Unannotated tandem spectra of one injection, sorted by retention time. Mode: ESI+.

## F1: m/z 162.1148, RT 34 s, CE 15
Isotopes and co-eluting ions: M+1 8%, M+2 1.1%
82.9985  24; 85.0286  16; 102.0896  30; 103.0392  19; 120.0812  18; 124.0242  19; 137.0818  29; 147.0815  42; 148.0861  17; 160.0903  13; 162.1112  74; 162.1161  100

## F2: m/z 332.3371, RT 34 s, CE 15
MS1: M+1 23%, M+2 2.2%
91.0549  13; 92.0592  2; 240.2726  39; 241.2762  10; 242.2798  1; 332.3370  100

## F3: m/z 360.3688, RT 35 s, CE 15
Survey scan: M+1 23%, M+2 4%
91.0549  10; 92.0580  1; 195.0970  1; 226.1101  1; 232.8879  1; 242.0474  1; 268.3044  50; 269.3065  4; 269.3137  1; 270.3124  2; 300.9831  1; 315.0323  1; 320.1665  1; 338.0270  1; 341.0140  1; 342.0245  1; 351.6780  1; 360.3688  100

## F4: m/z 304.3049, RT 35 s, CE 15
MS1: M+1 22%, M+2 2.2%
91.0551  32; 92.0578  4; 100.0592  3; 123.9837  2; 131.0500  2; 143.8248  2; 159.9324  2; 199.1226  3; 212.2364  10; 212.2424  40; 213.2423  15; 221.2057  2; 223.1867  2; 244.0983  3; 250.9742  3; 260.9980  2; 263.1117  2; 304.3043  100

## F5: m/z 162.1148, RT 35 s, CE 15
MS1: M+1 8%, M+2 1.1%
60.0801  27; 82.9978  61; 86.0377  35; 102.0913  20; 103.0413  61; 103.0942  25; 120.0581  18; 121.0324  36; 143.0333  54; 162.1155  100

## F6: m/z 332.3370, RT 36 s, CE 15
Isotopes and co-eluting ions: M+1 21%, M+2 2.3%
91.0550  12; 92.0574  1; 240.2727  33; 241.2752  8; 242.2809  1; 332.3363  100

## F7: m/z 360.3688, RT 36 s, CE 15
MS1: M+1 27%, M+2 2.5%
58.0665  1; 65.0373  2; 91.0539  14; 92.0601  1; 111.9654  1; 198.0074  1; 199.1716  1; 221.1246  1; 244.8292  1; 247.9274  1; 268.3050  26; 268.9385  1; 269.3062  8; 269.3139  4; 327.9761  1; 344.0287  1; 354.7758  1; 360.3689  100

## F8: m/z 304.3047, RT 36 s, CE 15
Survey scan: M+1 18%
64.0529  2; 91.0549  20; 92.0566  1; 134.0724  2; 176.0479  2; 200.1163  2; 212.2397  64; 213.2453  6; 226.0154  2; 267.0081  3; 285.7039  2; 288.8054  6; 288.8265  3; 290.2213  1; 291.0786  4; 292.0534  5; 299.8755  3; 304.3041  100

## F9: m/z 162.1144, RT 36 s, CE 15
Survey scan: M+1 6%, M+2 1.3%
79.0551  13; 82.9974  24; 102.0937  22; 104.0415  44; 107.0850  25; 145.0689  15; 145.0795  18; 149.8990  29; 162.1131  100

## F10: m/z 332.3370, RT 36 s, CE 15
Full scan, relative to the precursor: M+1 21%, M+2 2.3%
91.0551  17; 92.0591  1; 240.2726  39; 241.2759  8; 262.2698  1; 332.3364  100

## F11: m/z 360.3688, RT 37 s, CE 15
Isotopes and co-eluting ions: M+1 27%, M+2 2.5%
91.0549  5; 91.0580  1; 92.0574  1; 101.9505  1; 137.1117  1; 173.8640  1; 226.9932  1; 230.1056  1; 263.9232  1; 268.3040  21; 269.3009  1; 269.3087  3; 270.3060  1; 270.3122  3; 286.3171  1; 309.2482  1; 332.4003  1; 360.3687  100

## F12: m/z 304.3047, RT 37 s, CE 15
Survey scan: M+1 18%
58.0656  2; 91.0551  37; 92.0589  4; 134.9941  2; 148.0905  4; 151.1003  2; 154.9862  3; 165.0806  2; 183.1172  3; 194.0601  2; 212.2408  41; 212.7934  2; 219.2048  3; 267.0002  4; 268.9877  3; 285.0430  2; 294.1516  2; 304.3050  100

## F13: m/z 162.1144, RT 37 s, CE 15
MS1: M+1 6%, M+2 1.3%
103.0381  28; 103.0946  52; 126.0229  36; 128.0540  44; 147.0680  40; 162.1142  100

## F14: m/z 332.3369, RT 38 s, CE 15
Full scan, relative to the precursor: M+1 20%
58.0654  2; 91.0552  15; 92.0588  2; 179.8971  1; 240.2720  37; 241.2749  7; 332.3371  100

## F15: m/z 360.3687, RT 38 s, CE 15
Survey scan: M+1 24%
58.0648  1; 65.0396  1; 91.0556  13; 92.0582  1; 220.2739  1; 221.8978  1; 229.8974  1; 231.8768  1; 236.2236  1; 268.3049  40; 268.7371  1; 269.3091  8; 270.3159  1; 295.2039  1; 298.9578  1; 323.7995  1; 349.9481  1; 360.3689  100

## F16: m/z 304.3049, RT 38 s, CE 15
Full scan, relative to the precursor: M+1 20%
91.0546  16; 91.1202  1; 98.9756  2; 106.0679  1; 117.8448  2; 147.0915  1; 160.0042  1; 164.1229  2; 177.1330  1; 180.1840  2; 212.2415  38; 213.2449  5; 214.9141  1; 246.1084  2; 247.1142  1; 254.8214  1; 256.2731  4; 304.3054  100

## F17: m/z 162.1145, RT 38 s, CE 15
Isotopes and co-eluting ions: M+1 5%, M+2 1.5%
77.0383  12; 83.0023  11; 85.0297  11; 102.0857  13; 148.0882  12; 162.1154  100

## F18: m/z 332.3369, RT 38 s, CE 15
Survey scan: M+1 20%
58.0653  1; 91.0551  13; 92.0588  1; 240.2723  40; 241.2759  8; 332.3369  100

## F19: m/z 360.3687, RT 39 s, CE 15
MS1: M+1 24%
58.0640  1; 65.0401  1; 91.0544  11; 92.0573  1; 195.0908  1; 196.0779  1; 238.8938  1; 268.3033  24; 268.8014  1; 269.3110  3; 275.7313  1; 328.9698  1; 360.3683  100

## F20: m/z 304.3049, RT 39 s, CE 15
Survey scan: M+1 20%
58.0640  2; 65.0386  4; 91.0548  24; 110.1060  2; 196.0851  1; 212.2391  38; 213.2461  5; 218.1444  2; 222.9411  1; 225.0124  2; 266.1608  2; 267.0025  2; 275.0854  1; 289.2317  2; 304.3058  100

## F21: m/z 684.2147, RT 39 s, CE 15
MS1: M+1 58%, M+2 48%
73.0476  12; 147.0667  18; 207.0352  26; 221.0881  19; 222.0865  7; 267.0044  18; 281.0538  13; 324.9939  10; 341.0236  100; 342.0239  30; 343.0192  18; 355.0760  33; 356.0813  7; 400.9919  13; 429.0953  48; 430.1010  12; 431.0923  16; 684.2138  37

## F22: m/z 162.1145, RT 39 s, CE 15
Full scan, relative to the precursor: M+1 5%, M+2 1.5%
82.9981  28; 100.0270  35; 106.0671  43; 120.0808  60; 121.0300  31; 124.0641  100; 134.0630  59

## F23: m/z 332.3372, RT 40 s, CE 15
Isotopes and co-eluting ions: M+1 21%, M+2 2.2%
91.0552  12; 92.0580  1; 240.2720  41; 241.2762  5; 332.3364  100

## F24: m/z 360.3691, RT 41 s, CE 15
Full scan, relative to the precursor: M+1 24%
57.0697  1; 91.0560  13; 108.9407  1; 119.0871  1; 168.0158  1; 188.1165  1; 195.0935  1; 231.9182  1; 248.7214  1; 268.3046  28; 269.2700  1; 269.2974  1; 269.3077  2; 280.8929  1; 290.6960  1; 291.1246  2; 323.0542  1; 360.3684  100

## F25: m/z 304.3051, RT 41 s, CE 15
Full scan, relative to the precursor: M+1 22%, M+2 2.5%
58.0656  3; 91.0547  18; 92.0555  2; 106.0630  2; 138.0958  1; 171.0723  2; 180.1289  2; 212.2392  29; 213.2370  3; 213.2447  5; 214.1141  2; 225.0116  2; 225.9314  1; 240.1871  1; 253.1164  2; 266.9986  1; 291.2498  1; 304.3055  100

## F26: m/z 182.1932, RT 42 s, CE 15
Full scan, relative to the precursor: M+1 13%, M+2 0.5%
95.0621  43; 101.9497  48; 106.0657  51; 123.0945  36; 124.0252  84; 138.0663  30; 142.0386  26; 143.9215  27; 145.0121  24; 182.1942  100

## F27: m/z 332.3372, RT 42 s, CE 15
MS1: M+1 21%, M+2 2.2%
58.0659  1; 91.0550  18; 92.0588  2; 240.2719  44; 241.2756  8; 332.3366  100

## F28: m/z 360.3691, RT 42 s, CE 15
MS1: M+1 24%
58.0671  1; 65.0390  1; 71.0856  1; 91.0552  11; 92.0595  2; 99.0583  1; 193.9750  1; 214.9535  1; 244.7902  1; 268.3043  35; 268.9127  1; 269.3074  8; 309.9213  1; 360.3692  100

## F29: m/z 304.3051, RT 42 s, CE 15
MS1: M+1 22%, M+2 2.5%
65.0400  3; 69.0713  2; 91.0549  37; 92.0581  2; 98.0976  2; 134.8810  3; 137.0217  2; 143.9993  6; 175.7998  2; 212.2401  57; 213.2431  10; 225.0141  2; 244.9200  2; 248.9920  2; 257.2328  3; 267.0069  2; 287.1971  2; 304.3047  100

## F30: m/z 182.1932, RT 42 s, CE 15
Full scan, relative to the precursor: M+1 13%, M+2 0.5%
82.9980  81; 101.9503  17; 102.0100  19; 124.9423  17; 137.0860  24; 143.9234  26; 155.1166  22; 182.1927  100

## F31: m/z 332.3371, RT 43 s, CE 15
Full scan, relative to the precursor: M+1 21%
58.0652  1; 91.0553  16; 92.0597  1; 154.1223  1; 240.2726  44; 241.2763  8; 332.3362  100

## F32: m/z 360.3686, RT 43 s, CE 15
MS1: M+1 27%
91.0548  10; 92.0590  1; 171.1782  1; 183.0805  1; 194.8830  2; 198.2229  1; 209.7623  1; 223.9559  1; 268.3044  39; 269.3065  6; 280.9344  1; 320.2889  1; 328.2098  1; 328.9782  1; 349.9373  1; 355.1511  1; 360.3688  100

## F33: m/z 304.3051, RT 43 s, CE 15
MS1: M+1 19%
91.0553  26; 92.0588  4; 106.0583  6; 107.9665  2; 123.0552  2; 150.0683  3; 151.0256  2; 164.0955  2; 164.9205  2; 181.0772  2; 187.0249  2; 204.9316  2; 212.2367  15; 212.2417  19; 213.2431  6; 218.9492  2; 292.1462  4; 304.3046  100

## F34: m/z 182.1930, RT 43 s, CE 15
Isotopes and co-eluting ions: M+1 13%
69.0449  11; 75.0256  14; 82.9995  10; 84.0015  23; 96.0569  15; 98.0580  24; 98.9770  13; 101.9492  21; 109.0409  13; 123.0922  16; 137.1100  12; 144.1045  20; 182.1929  100

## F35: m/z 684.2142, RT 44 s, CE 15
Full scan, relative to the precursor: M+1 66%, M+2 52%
147.0673  24; 148.0671  7; 207.0338  24; 207.0391  15; 221.0879  38; 267.0036  14; 281.0503  12; 281.0560  23; 324.9888  20; 341.0236  100; 342.0255  33; 343.0208  16; 355.0762  50; 356.0774  11; 357.0741  18; 429.0961  58; 430.0998  33; 684.2157  45

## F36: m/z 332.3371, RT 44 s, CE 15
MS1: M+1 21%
91.0547  13; 92.0590  2; 240.2721  44; 241.2750  8; 332.3365  100

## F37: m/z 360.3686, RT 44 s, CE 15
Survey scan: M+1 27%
59.0697  1; 91.0548  16; 92.0597  1; 97.1034  2; 157.0908  1; 158.9292  1; 205.1023  1; 218.9156  2; 255.1512  1; 268.3037  44; 268.9231  1; 269.3033  5; 269.3130  2; 280.1591  1; 285.1722  1; 312.1771  1; 324.6760  1; 360.3688  100

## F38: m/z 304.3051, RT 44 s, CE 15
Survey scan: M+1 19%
91.0554  19; 92.0590  3; 174.1253  2; 197.0807  1; 204.0101  2; 212.2409  31; 213.0613  2; 213.2433  7; 213.2487  4; 214.2529  3; 223.9891  1; 231.1443  2; 244.2111  1; 248.9920  1; 279.2726  1; 280.1354  1; 289.2119  1; 304.3047  100

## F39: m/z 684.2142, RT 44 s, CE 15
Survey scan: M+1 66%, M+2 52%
73.0479  8; 147.0671  13; 207.0365  26; 221.0832  8; 221.0880  21; 267.0031  23; 281.0551  16; 324.9904  11; 341.0235  100; 342.0177  8; 342.0248  21; 343.0197  21; 355.0756  39; 356.0751  18; 400.9901  25; 429.0975  45; 430.0985  21; 684.2167  45

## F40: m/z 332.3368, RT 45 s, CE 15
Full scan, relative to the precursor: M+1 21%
91.0550  13; 92.0578  1; 240.2722  43; 241.2763  9; 242.2802  1; 332.3367  100

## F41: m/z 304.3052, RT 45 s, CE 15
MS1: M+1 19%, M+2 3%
58.0663  1; 91.0548  25; 92.0580  2; 96.0542  2; 112.9555  1; 140.9894  1; 149.8874  1; 160.9913  5; 166.1128  2; 204.0065  2; 212.2414  30; 212.2709  2; 213.2439  8; 213.8884  1; 220.9786  1; 226.0102  1; 266.9995  3; 304.3056  100

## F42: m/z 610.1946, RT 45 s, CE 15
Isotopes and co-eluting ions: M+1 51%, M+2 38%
147.0666  17; 207.0327  6; 221.0880  41; 222.0902  5; 265.0242  7; 267.0018  43; 267.9958  5; 268.0025  7; 281.0552  48; 282.0541  6; 326.9723  5; 355.0762  100; 356.0784  45; 357.0745  19; 400.9900  16; 402.9848  13; 403.9985  5; 610.1965  12

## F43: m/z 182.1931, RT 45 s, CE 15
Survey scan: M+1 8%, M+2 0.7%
71.9496  16; 82.9992  22; 83.9991  9; 98.9756  10; 101.9519  54; 122.9846  32; 141.1239  12; 152.0636  10; 182.1902  100

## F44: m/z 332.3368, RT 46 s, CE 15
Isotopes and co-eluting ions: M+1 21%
91.0550  14; 92.0583  1; 240.2728  36; 241.2761  5; 242.2780  1; 332.3369  100

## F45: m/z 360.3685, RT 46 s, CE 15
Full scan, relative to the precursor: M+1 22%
58.0639  1; 73.0472  1; 91.0551  12; 92.0598  4; 107.0600  1; 123.0572  1; 149.0205  1; 248.2008  1; 251.8107  1; 268.3049  33; 269.2964  1; 269.3044  3; 269.3099  3; 285.3275  1; 305.1532  1; 316.1548  1; 328.9691  1; 360.3690  100

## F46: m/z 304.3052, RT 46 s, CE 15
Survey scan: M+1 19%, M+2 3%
91.0544  43; 92.0594  3; 121.0299  3; 140.9707  1; 145.0031  3; 159.0089  3; 159.1225  2; 162.9726  1; 212.2401  68; 212.2677  2; 213.2403  14; 221.8630  2; 221.9548  3; 274.7257  2; 288.2095  1; 291.1436  1; 291.2050  2; 304.3042  100

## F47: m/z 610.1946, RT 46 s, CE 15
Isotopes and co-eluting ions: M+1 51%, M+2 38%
73.0477  9; 147.0676  12; 221.0865  39; 222.0870  5; 267.0035  58; 267.9988  5; 268.9999  13; 281.0559  26; 326.9703  9; 355.0760  100; 356.0753  34; 357.0696  6; 357.0763  11; 400.9885  11; 401.9943  6; 402.9894  5; 415.0495  5; 610.1989  8

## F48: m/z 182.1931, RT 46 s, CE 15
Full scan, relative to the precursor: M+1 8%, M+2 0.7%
75.0269  6; 82.0343  10; 82.9969  9; 83.0001  6; 101.9503  22; 123.0921  6; 124.0274  10; 141.9935  6; 142.0364  17; 157.0159  8; 182.1932  100

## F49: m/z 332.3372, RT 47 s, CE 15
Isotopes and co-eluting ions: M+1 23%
65.0381  1; 91.0552  18; 92.0584  1; 130.8800  1; 153.1983  1; 240.2725  42; 241.2758  5; 242.2830  1; 332.3362  100

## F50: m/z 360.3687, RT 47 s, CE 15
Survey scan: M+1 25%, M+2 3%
65.0379  1; 91.0544  9; 92.0563  1; 92.0595  1; 202.8041  1; 210.1522  1; 230.1536  1; 235.2303  1; 268.3046  38; 269.3100  7; 271.2480  1; 272.0471  1; 319.3278  1; 327.9748  2; 329.0737  1; 347.8949  1; 355.4368  1; 360.3689  100

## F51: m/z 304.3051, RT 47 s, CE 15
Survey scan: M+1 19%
91.0553  10; 92.0578  3; 104.0689  1; 106.0365  3; 135.0855  1; 138.1048  2; 139.0565  1; 189.1171  1; 189.1675  2; 194.2401  1; 212.2406  38; 213.2459  13; 214.2486  2; 248.9900  5; 250.9725  4; 252.1203  1; 264.9917  1; 304.3051  100

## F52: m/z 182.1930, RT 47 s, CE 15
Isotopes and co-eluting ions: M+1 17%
82.9986  12; 83.0861  42; 101.0109  11; 101.9496  31; 103.0059  11; 111.0934  22; 127.0006  10; 140.0664  9; 162.0188  27; 162.0468  26; 176.1668  18; 182.1945  100

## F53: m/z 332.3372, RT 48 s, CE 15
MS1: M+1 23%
58.0653  1; 91.0552  14; 92.0579  1; 240.2721  40; 241.2729  3; 241.2782  2; 332.3373  100

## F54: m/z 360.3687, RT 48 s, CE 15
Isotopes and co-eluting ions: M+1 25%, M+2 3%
91.0555  16; 119.0845  1; 137.9841  1; 167.0711  1; 179.0045  1; 219.1723  1; 260.9618  1; 263.0750  1; 266.2890  1; 268.3044  37; 269.3091  11; 270.3158  1; 270.8039  1; 304.0142  1; 328.9901  1; 336.4168  1; 360.3683  100

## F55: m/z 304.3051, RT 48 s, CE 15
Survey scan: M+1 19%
91.0544  13; 92.0574  2; 92.1251  1; 158.9760  1; 159.9973  2; 173.1625  4; 178.9702  8; 179.0887  3; 180.0608  1; 212.2403  50; 213.2434  4; 222.9373  4; 223.0705  4; 230.1268  3; 250.9713  1; 273.0934  2; 293.8199  1; 304.3049  100

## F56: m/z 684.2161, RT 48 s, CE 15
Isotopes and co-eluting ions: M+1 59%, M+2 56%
147.0687  41; 207.0315  22; 207.0365  27; 221.0863  28; 221.0916  19; 222.0883  17; 267.0034  42; 281.0547  17; 341.0228  100; 342.0271  35; 343.0217  24; 355.0774  83; 356.0738  17; 401.9904  19; 429.0983  82; 430.0971  29; 431.0911  27; 684.2151  66

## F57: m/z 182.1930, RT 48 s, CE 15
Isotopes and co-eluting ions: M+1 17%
80.9475  12; 83.0866  24; 100.1140  13; 101.9515  25; 125.0333  9; 140.0896  10; 141.1172  7; 143.9226  17; 154.1222  44; 155.1169  13; 182.1919  100

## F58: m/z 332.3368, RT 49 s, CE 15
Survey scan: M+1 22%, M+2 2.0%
58.0657  1; 91.0554  11; 92.0580  1; 240.2723  35; 241.2762  6; 242.2801  1; 332.3370  100

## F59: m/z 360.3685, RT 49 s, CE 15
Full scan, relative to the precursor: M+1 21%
58.0641  1; 91.0548  10; 144.1535  1; 151.0604  1; 185.1138  1; 218.9238  1; 240.2752  1; 268.3044  45; 268.9347  1; 269.3068  4; 279.7953  1; 303.2208  1; 311.3197  1; 321.9639  1; 326.1088  1; 327.9599  2; 351.9922  1; 360.3686  100

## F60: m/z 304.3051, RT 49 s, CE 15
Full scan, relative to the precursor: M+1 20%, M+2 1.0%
91.0551  36; 92.0587  2; 142.1544  2; 148.0888  2; 177.0003  4; 178.9685  2; 186.9960  7; 202.8372  2; 204.0410  3; 212.2417  48; 213.2496  5; 230.2540  8; 262.1858  3; 263.0953  2; 267.0110  4; 278.7133  2; 291.1432  3; 304.3053  100

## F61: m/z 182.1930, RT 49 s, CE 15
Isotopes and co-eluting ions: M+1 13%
83.0861  11; 83.9990  19; 98.9756  11; 100.1138  30; 101.1144  11; 101.9532  44; 141.0912  11; 142.0340  27; 143.9851  38; 182.1927  100

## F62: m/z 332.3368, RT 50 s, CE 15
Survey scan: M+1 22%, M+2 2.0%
91.0551  12; 240.2725  30; 241.2764  8; 332.3366  100

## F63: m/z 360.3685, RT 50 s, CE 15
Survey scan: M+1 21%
58.0657  1; 65.0383  1; 91.0547  14; 91.0750  1; 194.0937  1; 194.8862  1; 200.1355  1; 235.8971  1; 268.3040  38; 269.3086  11; 269.3176  1; 270.3076  2; 274.0193  1; 335.8622  1; 343.0236  1; 344.1143  1; 360.3689  100

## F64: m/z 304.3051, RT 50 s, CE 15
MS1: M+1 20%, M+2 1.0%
58.0656  2; 91.0549  28; 92.0581  5; 101.9496  3; 144.0442  2; 205.0153  6; 212.2404  63; 213.2428  12; 222.1700  2; 230.2481  2; 240.0149  6; 249.2015  2; 289.2281  3; 290.1655  8; 290.9777  2; 304.3040  100

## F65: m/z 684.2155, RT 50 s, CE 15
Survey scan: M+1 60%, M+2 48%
73.0473  8; 147.0672  22; 207.0350  44; 221.0885  57; 267.0039  33; 268.0037  10; 281.0559  38; 341.0239  100; 342.0243  28; 343.0212  11; 355.0767  43; 356.0780  13; 357.0797  11; 400.9894  23; 429.0961  76; 430.0947  29; 431.0877  8; 684.2178  43

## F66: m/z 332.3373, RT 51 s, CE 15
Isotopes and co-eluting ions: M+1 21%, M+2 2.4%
91.0552  11; 92.0572  1; 240.2724  38; 241.2753  7; 242.2770  1; 332.3371  100

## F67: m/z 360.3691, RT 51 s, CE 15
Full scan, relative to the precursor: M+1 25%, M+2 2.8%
58.0639  1; 73.0475  1; 91.0550  14; 92.0593  1; 169.0079  1; 268.3033  33; 269.3093  8; 274.9825  1; 280.9361  1; 345.1109  1; 360.3690  100

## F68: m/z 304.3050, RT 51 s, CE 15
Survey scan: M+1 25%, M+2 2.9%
91.0545  7; 91.0583  4; 155.0084  25; 162.0803  2; 166.1034  5; 178.1791  8; 178.9628  2; 191.1336  3; 193.1388  2; 212.2404  38; 213.2455  10; 219.0741  2; 224.9370  3; 248.9643  3; 291.1436  1; 291.2462  2; 299.8619  2; 304.3043  100

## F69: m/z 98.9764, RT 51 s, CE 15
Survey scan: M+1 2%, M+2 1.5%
66.0327  100

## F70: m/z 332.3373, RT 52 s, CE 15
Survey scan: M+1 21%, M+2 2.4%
91.0552  15; 92.0587  2; 240.2724  37; 241.2751  6; 242.2810  1; 332.3364  100

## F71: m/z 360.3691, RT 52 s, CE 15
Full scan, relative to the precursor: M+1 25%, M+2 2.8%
59.9527  1; 91.0547  12; 93.0630  1; 125.0250  1; 137.0870  1; 170.0975  1; 268.3040  29; 268.8106  1; 269.3058  11; 274.1212  1; 277.1173  1; 280.9361  1; 294.0241  1; 318.2648  1; 328.9704  1; 360.3685  100

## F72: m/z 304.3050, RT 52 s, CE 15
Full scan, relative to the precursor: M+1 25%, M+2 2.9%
91.0545  13; 92.0582  5; 114.0080  3; 120.0462  4; 134.0746  2; 135.0829  3; 136.1135  2; 144.0856  2; 206.0471  2; 206.9108  2; 212.2404  33; 213.2437  15; 223.1573  2; 249.0042  3; 260.9052  3; 262.0612  3; 265.0229  2; 304.3029  100

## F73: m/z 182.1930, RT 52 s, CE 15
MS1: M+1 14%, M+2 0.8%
82.0148  34; 83.0881  66; 96.0650  28; 98.9773  11; 123.0436  24; 123.0957  10; 124.0262  100; 125.0286  8; 142.0378  9; 145.0152  11; 153.1158  9; 182.1922  81

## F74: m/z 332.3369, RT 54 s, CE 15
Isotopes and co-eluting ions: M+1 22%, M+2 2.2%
91.0550  16; 92.0582  2; 240.2720  39; 241.2761  5; 242.2778  1; 332.3363  100

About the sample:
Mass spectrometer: Waters SYNAPT G2-S
